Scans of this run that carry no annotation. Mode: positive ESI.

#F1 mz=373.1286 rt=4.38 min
s 40-100%: m/z 373.127
m 10-40%: m/z 329.091, 283.057, 163.074, 121.100
w 0-10%: m/z 371.241, 371.141, 335.176, 328.051, 315.144, 312.103, 299.056, 280.143, 269.047, 268.034, 241.084, 236.956, 211.133, 195.093, 174.104, 152.044, 113.097

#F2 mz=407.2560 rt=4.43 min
s 40-100%: m/z 407.251
m 10-40%: m/z 389.244, 387.241, 371.237, 139.050
w 0-10%: m/z 405.223, 364.169, 294.038, 247.082, 243.017, 229.154, 228.128, 217.138, 207.159, 206.167, 189.105, 185.094, 151.072, 149.092, 122.044, 121.038, 95.048

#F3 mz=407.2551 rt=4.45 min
s 40-100%: m/z 407.252
m 10-40%: m/z 139.049
w 0-10%: m/z 396.174, 389.358, 387.245, 371.236, 366.198, 353.239, 337.109, 263.122, 229.145, 217.142, 216.149, 212.997, 178.131, 157.121, 150.091, 138.097, 123.039, 122.066, 121.039, 109.026

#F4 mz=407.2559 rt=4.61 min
s 40-100%: m/z 407.251
m 10-40%: m/z 405.257, 389.248
w 0-10%: m/z 387.221, 367.306, 348.256, 346.281, 341.231, 267.130, 261.059, 240.128, 214.031, 197.075, 181.112, 179.092, 155.084, 139.049, 135.981, 134.045, 122.046, 121.039, 109.078

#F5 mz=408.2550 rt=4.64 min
s 40-100%: m/z 408.254, 155.148
m 10-40%: m/z 406.147, 402.730, 392.191, 375.043, 365.277, 363.232, 359.238, 313.221, 277.245, 249.148, 245.905, 237.146, 209.112, 145.096, 139.048, 135.081, 122.041, 111.080, 99.047, 97.063

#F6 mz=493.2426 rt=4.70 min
s 40-100%: m/z 493.239
m 10-40%: m/z 313.211
w 0-10%: m/z 491.276, 429.132, 398.278, 383.071, 366.164, 331.221, 314.207, 313.182, 307.195, 299.201, 269.984, 259.171, 245.139, 237.069, 229.014, 193.076, 157.101, 141.092, 141.066, 133.064

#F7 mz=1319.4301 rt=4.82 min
s 40-100%: m/z 887.274, 455.130
m 10-40%: m/z 889.273, 888.276, 457.141, 456.130, 440.107, 425.078
w 0-10%: m/z 1174.629, 1015.256, 710.927, 553.247, 536.176, 491.299, 474.148, 449.242, 443.128, 381.112, 351.853, 337.134, 231.047, 226.165

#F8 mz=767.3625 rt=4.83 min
s 40-100%: m/z 335.218
m 10-40%: m/z 455.137, 337.101, 336.220
w 0-10%: m/z 753.417, 455.251, 429.902, 405.147, 404.100, 339.113, 323.208, 317.204, 306.060, 288.281, 279.079, 193.109, 176.093, 161.092, 149.095, 145.101, 129.069, 109.061

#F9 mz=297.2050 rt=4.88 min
s 40-100%: m/z 257.245
m 10-40%: m/z 275.255, 261.219, 258.249, 239.233, 221.228
w 0-10%: m/z 279.193, 260.139, 241.143, 240.199, 233.191, 232.139, 225.147, 219.208, 196.103, 151.166, 140.080, 139.148, 137.136, 121.064, 109.101, 107.085

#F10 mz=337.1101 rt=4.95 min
s 40-100%: m/z 335.216, 211.091, 105.070
m 10-40%: m/z 335.190, 321.277, 314.207, 295.188, 273.146, 257.257, 236.152, 224.142, 115.001, 93.076

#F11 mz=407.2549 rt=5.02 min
s 40-100%: m/z 407.250
m 10-40%: m/z 405.251, 405.220, 390.241, 389.238, 121.038
w 0-10%: m/z 391.232, 387.314, 371.210, 346.218, 315.205, 315.177, 302.215, 301.103, 275.164, 261.065, 217.155, 183.102, 159.063, 157.122, 155.143, 93.041

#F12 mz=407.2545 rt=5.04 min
s 40-100%: m/z 407.255
m 10-40%: m/z 389.238, 121.037
w 0-10%: m/z 405.263, 405.225, 405.191, 387.242, 345.235, 285.110, 282.190, 279.152, 276.190, 261.216, 251.157, 247.163, 240.079, 230.047, 211.179, 163.133, 137.101, 137.054, 125.094

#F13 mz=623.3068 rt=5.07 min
s 40-100%: m/z 623.299
w 0-10%: m/z 621.391, 619.335, 502.062, 488.716, 435.198, 422.126, 383.199, 329.955, 295.222, 295.147, 288.926, 282.080, 267.159, 263.100, 261.072, 252.929, 229.990, 221.125, 209.115, 167.060, 136.076

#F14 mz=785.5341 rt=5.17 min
s 40-100%: m/z 371.325, 268.262
m 10-40%: m/z 372.330, 269.266
w 0-10%: m/z 437.188, 373.328

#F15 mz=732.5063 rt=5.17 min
s 40-100%: m/z 318.300
m 10-40%: m/z 438.198, 437.191, 319.301, 317.323, 316.320, 177.053
w 0-10%: m/z 713.404, 437.263, 379.151, 320.303, 300.288, 290.201, 282.281, 266.165, 255.026, 242.924, 238.248, 215.135, 178.058, 137.059, 119.086

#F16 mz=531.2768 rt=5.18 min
s 40-100%: m/z 119.084
m 10-40%: m/z 531.281, 133.065, 120.090
w 0-10%: m/z 511.006, 415.210, 397.201, 307.109, 303.114, 302.214, 264.128, 263.125, 237.164, 151.069, 143.087, 127.076, 121.092, 117.066, 116.078, 113.109, 109.096, 107.085

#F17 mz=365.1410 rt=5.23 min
s 40-100%: m/z 365.136
m 10-40%: m/z 362.325, 345.313
w 0-10%: m/z 363.330, 344.316, 343.162, 326.296, 315.219, 308.288, 273.264, 269.965, 265.245, 265.139, 249.271, 249.145, 229.210, 221.122, 209.110, 153.097, 137.138, 120.066, 102.054

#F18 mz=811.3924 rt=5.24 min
s 40-100%: m/z 417.187
m 10-40%: m/z 419.196, 418.189
w 0-10%: m/z 344.314, 178.090, 177.089

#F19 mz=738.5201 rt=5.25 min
s 40-100%: m/z 344.314
m 10-40%: m/z 417.187, 345.316, 326.300, 309.295, 308.292, 278.281
w 0-10%: m/z 735.458, 485.254, 449.276, 347.207, 346.320, 327.318, 314.852, 290.277, 288.262, 228.105, 212.229, 208.133, 199.115, 161.096, 102.066

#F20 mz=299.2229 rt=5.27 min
s 40-100%: m/z 282.276, 257.245
m 10-40%: m/z 283.280, 281.208, 279.230, 275.255, 258.245, 239.237, 144.040, 109.100
w 0-10%: m/z 263.202, 256.912, 243.212, 243.092, 229.071, 228.103, 222.229, 195.170, 164.153, 163.139, 119.992, 95.085

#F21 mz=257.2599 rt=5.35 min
s 40-100%: m/z 255.160, 241.183, 239.125, 237.215, 233.210, 223.209, 219.201, 217.085, 210.186, 204.945, 197.234, 164.077, 163.073, 159.136, 141.122, 131.106, 115.072, 104.076, 103.073, 102.891, 97.102, 95.093

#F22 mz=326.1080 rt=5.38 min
s 40-100%: m/z 326.105, 285.278
m 10-40%: m/z 303.286, 286.278, 268.272, 267.267, 199.039, 181.036, 149.057, 105.032, 95.083
w 0-10%: m/z 307.256, 305.160, 291.198, 235.204, 225.052, 183.028, 150.069, 142.170, 121.101, 109.102, 103.073

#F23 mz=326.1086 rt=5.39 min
s 40-100%: m/z 285.279
m 10-40%: m/z 326.111, 307.258, 304.291, 303.290, 286.282, 268.269, 267.268, 149.059, 95.086
w 0-10%: m/z 308.272, 237.188, 236.216, 227.204, 207.048, 187.144, 179.177, 179.003, 157.118, 121.103, 117.087, 103.079

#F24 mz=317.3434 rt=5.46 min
s 40-100%: m/z 149.059
m 10-40%: m/z 161.133, 150.063, 105.033
w 0-10%: m/z 281.248, 265.129, 264.243, 245.224, 221.228, 193.167, 180.145, 165.130, 155.106, 151.116, 141.128, 139.110, 137.129, 125.136, 125.089, 106.088, 105.069, 102.088

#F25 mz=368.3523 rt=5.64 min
s 40-100%: m/z 368.350
m 10-40%: m/z 366.139
w 0-10%: m/z 365.134, 295.933, 282.273, 277.216, 268.269, 238.044, 235.102, 179.111, 161.126, 141.115, 126.072, 99.111

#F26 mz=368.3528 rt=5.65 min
s 40-100%: m/z 368.350
m 10-40%: m/z 366.136, 351.247, 282.275
w 0-10%: m/z 348.234, 333.254, 324.235, 277.215, 275.164, 268.259, 225.066, 223.173, 217.187, 215.979, 199.031, 195.107, 180.145, 179.135, 177.134, 144.126, 133.105, 127.112

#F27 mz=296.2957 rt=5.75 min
s 40-100%: m/z 296.293, 257.245
m 10-40%: m/z 275.255, 258.247, 239.237, 151.106, 131.106
w 0-10%: m/z 261.258, 245.226, 241.158, 238.225, 169.158, 167.101, 163.151, 141.165, 135.115, 133.098, 125.097, 123.118, 111.981, 109.098, 103.073

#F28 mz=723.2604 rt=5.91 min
s 40-100%: m/z 381.107
m 10-40%: m/z 385.264, 383.107, 382.114, 365.136
w 0-10%: m/z 715.945, 519.335, 441.276, 373.178, 237.146, 227.126, 213.956, 193.123, 185.091, 184.067, 181.099, 179.074, 163.078, 155.131, 123.085, 117.070, 109.101

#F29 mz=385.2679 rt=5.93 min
s 40-100%: m/z 385.265, 196.093
m 10-40%: m/z 197.094, 138.088
w 0-10%: m/z 383.256, 383.215, 361.244, 360.249, 350.200, 348.000, 333.290, 322.311, 320.266, 273.172, 262.091, 220.139, 156.106, 141.960, 139.095, 123.118, 109.063, 97.104

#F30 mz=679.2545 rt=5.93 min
s 40-100%: m/z 365.133, 337.103
m 10-40%: m/z 366.139, 338.110
w 0-10%: m/z 635.386, 611.298, 472.291, 458.927, 447.230, 409.224, 339.112, 333.246, 309.205, 279.212, 263.203, 262.169, 227.129, 210.111, 181.123, 145.063, 143.104, 95.085

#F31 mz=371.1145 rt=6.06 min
s 40-100%: m/z 163.074, 105.033
m 10-40%: m/z 371.113, 310.305, 309.094, 295.046, 235.013, 106.036
w 0-10%: m/z 369.221, 369.116, 368.138, 357.026, 355.216, 353.266, 310.098, 309.275, 209.021, 196.983, 192.997, 177.095, 149.131, 92.047

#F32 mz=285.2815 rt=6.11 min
s 40-100%: m/z 243.229, 237.217, 211.203, 173.147, 123.115, 117.093, 115.069, 103.073
m 10-40%: m/z 262.249, 247.237, 215.203, 206.196, 195.173, 157.121, 155.000, 146.133, 139.135, 125.131, 125.096, 124.117, 113.133, 95.085

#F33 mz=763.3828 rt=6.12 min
s 40-100%: m/z 421.232
m 10-40%: m/z 422.234, 365.135
w 0-10%: m/z 760.221, 437.087, 435.083, 423.231, 423.086, 418.088, 417.072, 366.137, 321.144, 221.052, 146.981

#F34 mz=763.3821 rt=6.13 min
s 40-100%: m/z 421.230
m 10-40%: m/z 422.235, 365.134
w 0-10%: m/z 437.085, 436.088, 435.085, 423.232, 366.138, 221.054, 146.980

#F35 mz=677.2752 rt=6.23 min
s 40-100%: m/z 365.134
m 10-40%: m/z 366.139, 337.104
w 0-10%: m/z 675.420, 667.413, 609.324, 486.275, 468.001, 400.185, 366.301, 363.187, 346.215, 344.161, 339.112, 335.169, 291.181, 250.818, 232.075, 201.154, 163.080, 111.045, 105.034

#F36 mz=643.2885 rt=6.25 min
s 40-100%: m/z 365.133
m 10-40%: m/z 366.138, 343.214
w 0-10%: m/z 641.319, 492.397, 457.659, 437.326, 411.197, 381.268, 369.255, 349.192, 337.202, 312.223, 312.096, 257.139, 253.081, 241.143, 236.941, 228.987, 183.103, 119.079, 97.947

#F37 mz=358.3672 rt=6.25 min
s 40-100%: m/z 163.073
m 10-40%: m/z 358.367, 164.077, 105.033
w 0-10%: m/z 356.365, 325.323, 324.325, 323.033, 303.142, 301.140, 254.094, 188.010, 178.107, 161.965, 161.098, 155.141, 151.987, 149.065, 123.114, 119.049, 106.036, 105.070

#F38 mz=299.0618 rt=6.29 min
s 40-100%: m/z 299.060, 257.245
m 10-40%: m/z 281.050, 279.228, 275.253, 261.239, 258.251, 253.077, 248.988, 245.080, 239.237, 225.044, 221.222, 210.931, 209.150, 209.016, 205.016, 190.999, 155.111, 153.124, 121.099, 119.049

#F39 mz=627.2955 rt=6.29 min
s 40-100%: m/z 349.140, 301.139
m 10-40%: m/z 350.140, 302.141, 135.043
w 0-10%: m/z 625.406, 624.399, 455.323, 428.156, 369.187, 351.170, 301.218, 281.168, 265.171, 255.235, 213.102, 199.151, 167.104, 158.082, 154.978, 150.022, 143.059

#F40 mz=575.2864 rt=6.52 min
s 40-100%: m/z 575.281
m 10-40%: m/z 455.332
w 0-10%: m/z 573.385, 497.414, 496.419, 496.316, 494.298, 472.334, 413.337, 383.270, 363.249, 325.231, 280.111, 271.164, 243.116, 239.085, 193.083, 163.073, 151.033, 149.056, 142.938, 105.032

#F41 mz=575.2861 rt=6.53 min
s 40-100%: m/z 575.281
w 0-10%: m/z 573.395, 572.466, 496.424, 495.328, 494.300, 471.332, 456.342, 455.328, 427.303, 365.232, 337.101, 298.167, 280.105, 243.126, 239.083, 221.112, 206.045, 163.074, 149.059, 142.939, 105.032

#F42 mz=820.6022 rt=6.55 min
s 40-100%: m/z 820.599
m 10-40%: m/z 803.572
w 0-10%: m/z 818.471, 817.601, 817.454, 804.575, 791.218, 727.354, 629.447, 471.306, 453.157, 436.137, 423.373, 397.255, 387.285, 374.266, 309.186, 221.161, 221.131, 175.092, 161.111, 145.075

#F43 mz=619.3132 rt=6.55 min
s 40-100%: m/z 619.310
m 10-40%: m/z 499.358
w 0-10%: m/z 617.489, 617.429, 617.368, 617.303, 616.493, 599.454, 500.362, 427.303, 413.681, 334.184, 322.249, 298.164, 296.183, 214.963, 185.140, 181.019, 156.093, 142.937, 125.100, 124.082

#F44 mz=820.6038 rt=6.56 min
s 40-100%: m/z 820.599
m 10-40%: m/z 803.546
w 0-10%: m/z 818.479, 817.579, 803.559, 788.514, 643.602, 408.252, 397.236, 365.130, 364.142, 309.191, 251.082, 239.241, 229.153, 223.140, 221.137, 205.135, 191.142, 169.096, 163.151, 147.072

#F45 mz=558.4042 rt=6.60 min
s 40-100%: m/z 556.439
m 10-40%: m/z 558.399, 539.413, 133.084
w 0-10%: m/z 556.375, 550.889, 550.390, 540.418, 117.092

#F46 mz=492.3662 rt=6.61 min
s 40-100%: m/z 492.362, 483.848
m 10-40%: m/z 486.829, 486.326, 485.850, 484.853, 484.351, 395.227, 393.253, 392.750, 327.197, 177.111, 133.081
w 0-10%: m/z 484.265, 459.758, 317.699, 289.159, 278.133, 259.776, 259.087, 221.138, 124.077

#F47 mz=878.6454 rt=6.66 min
s 40-100%: m/z 878.639
w 0-10%: m/z 862.619, 861.620, 852.391, 781.519, 781.461, 721.996, 720.373, 686.532, 550.123, 536.420, 487.301, 279.225, 241.105, 228.245, 216.973, 190.132, 177.121, 161.063, 135.079, 133.087, 107.085

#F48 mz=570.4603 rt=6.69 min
s 40-100%: m/z 570.457, 553.427
m 10-40%: m/z 554.430, 371.227, 327.196, 315.287, 221.136, 183.210, 133.084
w 0-10%: m/z 555.436, 539.316, 535.362, 530.483, 509.403, 372.223, 309.187, 271.263, 177.110, 174.125, 155.101, 141.066, 132.075

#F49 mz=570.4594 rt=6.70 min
s 40-100%: m/z 570.456, 553.429
m 10-40%: m/z 554.434, 372.227, 371.226, 177.110, 133.087
w 0-10%: m/z 555.429, 538.319, 528.986, 406.263, 307.341, 283.142, 277.176, 265.166, 240.239, 183.212, 165.125, 131.068, 125.091, 113.133, 95.048

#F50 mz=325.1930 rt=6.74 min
s 40-100%: m/z 325.197
m 10-40%: m/z 285.276
w 0-10%: m/z 323.286, 323.263, 303.297, 299.256, 270.138, 267.265, 266.857, 265.242, 249.259, 225.078, 223.170, 218.070, 204.077, 201.185, 199.172, 186.090, 167.086, 165.159, 109.099, 93.066

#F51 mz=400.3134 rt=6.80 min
s 40-100%: m/z 400.309, 259.153, 185.078
m 10-40%: m/z 361.217, 294.123, 273.094, 217.035, 213.076, 157.011, 139.001, 129.015, 111.006
w 0-10%: m/z 397.265, 329.163, 260.035, 223.072, 213.122, 205.078, 175.977, 140.005, 135.090, 133.080

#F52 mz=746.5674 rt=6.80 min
s 40-100%: m/z 746.561
m 10-40%: m/z 729.530
w 0-10%: m/z 730.538, 685.509, 669.047, 641.734, 547.328, 511.343, 354.244, 327.188, 316.290, 315.288, 298.861, 271.258, 239.152, 223.024, 221.136, 177.114, 175.147, 142.118, 133.086, 113.133

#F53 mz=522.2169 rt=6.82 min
s 40-100%: m/z 522.220, 327.201
m 10-40%: m/z 509.400, 507.484, 493.889, 449.285, 305.243, 227.179, 219.133, 209.155, 193.120, 192.105, 183.211, 181.123, 161.098, 141.110, 134.091, 133.126, 105.068, 105.032, 103.038, 95.965

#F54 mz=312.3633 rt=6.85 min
s 40-100%: m/z 312.360
m 10-40%: m/z 149.059
w 0-10%: m/z 229.032, 161.109, 135.042, 107.084, 105.070

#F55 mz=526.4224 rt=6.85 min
s 40-100%: m/z 526.430, 510.404, 509.403, 327.200
m 10-40%: m/z 328.203, 315.293, 271.258, 239.143, 177.111, 133.085
w 0-10%: m/z 523.357, 479.267, 466.377, 421.346, 329.208, 316.290, 309.189, 283.176, 221.135, 183.208, 178.113, 147.113

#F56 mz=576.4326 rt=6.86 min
s 40-100%: m/z 414.376, 413.377, 395.367
m 10-40%: m/z 573.376, 557.419, 416.386, 397.360, 372.230, 365.141, 338.179, 297.172, 246.148, 245.226, 241.213, 223.215, 159.113, 149.134, 145.025, 137.131, 133.098, 119.083, 97.098

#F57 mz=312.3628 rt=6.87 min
s 40-100%: m/z 312.361
m 10-40%: m/z 149.057, 111.116
w 0-10%: m/z 293.244, 283.179, 276.270, 209.115, 161.131, 161.097, 149.116, 135.109, 135.047, 133.103, 131.952, 126.094, 105.032, 97.108

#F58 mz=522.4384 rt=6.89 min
s 40-100%: m/z 509.403, 327.200, 145.122
m 10-40%: m/z 489.366, 421.353, 315.287, 217.183, 146.122, 133.086
w 0-10%: m/z 505.413, 443.330, 387.207, 324.661, 303.291, 283.171, 227.237, 177.111, 139.073, 130.083, 117.090, 105.070, 95.087

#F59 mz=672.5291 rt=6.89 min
s 40-100%: m/z 672.528
m 10-40%: m/z 655.491, 372.203, 347.293, 333.217, 331.191, 291.218, 285.281, 238.151, 232.145, 231.194, 175.137, 173.153, 155.034, 115.111, 99.079
w 0-10%: m/z 656.490, 471.142, 421.203, 269.171, 202.074, 169.099

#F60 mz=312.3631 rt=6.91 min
s 40-100%: m/z 312.362
w 0-10%: m/z 310.134, 297.256, 295.229, 294.123, 280.210, 271.263, 269.276, 252.998, 217.193, 180.014, 171.197, 163.144, 161.099, 149.059, 140.068, 121.101, 113.099

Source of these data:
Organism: Homo sapiens
MS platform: maXis
Study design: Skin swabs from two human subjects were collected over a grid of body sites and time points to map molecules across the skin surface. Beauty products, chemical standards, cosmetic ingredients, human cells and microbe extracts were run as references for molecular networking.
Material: skin swab
Project: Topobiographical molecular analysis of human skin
